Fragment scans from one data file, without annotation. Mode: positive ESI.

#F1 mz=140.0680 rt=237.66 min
  (51.941,33)
  (54.947,100)
  (54.976,3)
  (57.933,8)
  (67.936,30)
  (70.063,7)
  (81.054,39)
  (83.930,61)
  (84.036,3)
  (84.116,6)
  (95.974,35)
  (96.079,59)
  (98.938,7)
  (107.966,6)
  (121.953,51)
  (121.986,3)
  (122.947,20)
  (140.066,31)

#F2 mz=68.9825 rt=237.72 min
  (40.494,83)
  (40.627,36)
  (42.033,100)
  (42.981,19)
  (52.940,42)

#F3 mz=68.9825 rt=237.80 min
  (41.069,3)
  (42.034,100)
  (49.985,22)
  (54.034,26)

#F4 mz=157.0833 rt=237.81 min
  (51.940,39)
  (51.968,3)
  (52.945,4)
  (56.940,12)
  (58.933,14)
  (67.934,16)
  (71.083,14)
  (72.987,41)
  (74.933,9)
  (83.929,12)
  (84.938,32)
  (84.966,2)
  (90.957,21)
  (92.968,23)
  (96.937,100)
  (110.961,20)
  (115.961,4)
  (116.974,5)
  (120.953,15)
  (129.107,17)

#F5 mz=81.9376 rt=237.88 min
  (42.033,48)
  (49.987,26)
  (51.986,53)
  (53.039,33)
  (55.018,100)

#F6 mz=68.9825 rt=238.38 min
  (40.493,100)
  (40.518,5)
  (41.038,56)
  (41.194,9)
  (42.033,66)
  (43.041,38)
  (48.481,17)
  (53.407,9)

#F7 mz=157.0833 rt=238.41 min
  (51.940,8)
  (52.948,8)
  (56.965,31)
  (72.988,35)
  (74.004,20)
  (83.929,26)
  (96.937,100)
  (96.979,4)
  (100.988,25)
  (101.010,5)
  (101.069,36)
  (110.973,20)
  (111.963,14)
  (114.091,19)
  (120.954,50)
  (120.995,2)
  (138.948,18)

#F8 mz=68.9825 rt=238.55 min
  (42.034,100)
  (42.058,3)
  (42.071,2)
  (53.939,54)
  (66.095,9)

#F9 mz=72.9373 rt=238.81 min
  (42.033,3)
  (43.017,3)
  (44.995,12)
  (55.935,100)
  (72.937,100)

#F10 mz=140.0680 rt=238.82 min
  (51.941,18)
  (53.939,5)
  (54.948,82)
  (55.015,2)
  (57.933,4)
  (60.983,26)
  (67.932,19)
  (80.951,37)
  (80.981,3)
  (81.055,69)
  (81.091,2)
  (83.929,63)
  (95.973,22)
  (96.078,100)
  (98.962,12)
  (121.951,27)
  (122.947,44)
  (140.066,24)

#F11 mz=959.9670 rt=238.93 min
  (959.957,100)

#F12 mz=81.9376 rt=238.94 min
  (41.038,24)
  (49.945,100)
  (49.971,4)

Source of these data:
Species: Homo sapiens
Instrument: 6545 Q-TOF LC/MS
Data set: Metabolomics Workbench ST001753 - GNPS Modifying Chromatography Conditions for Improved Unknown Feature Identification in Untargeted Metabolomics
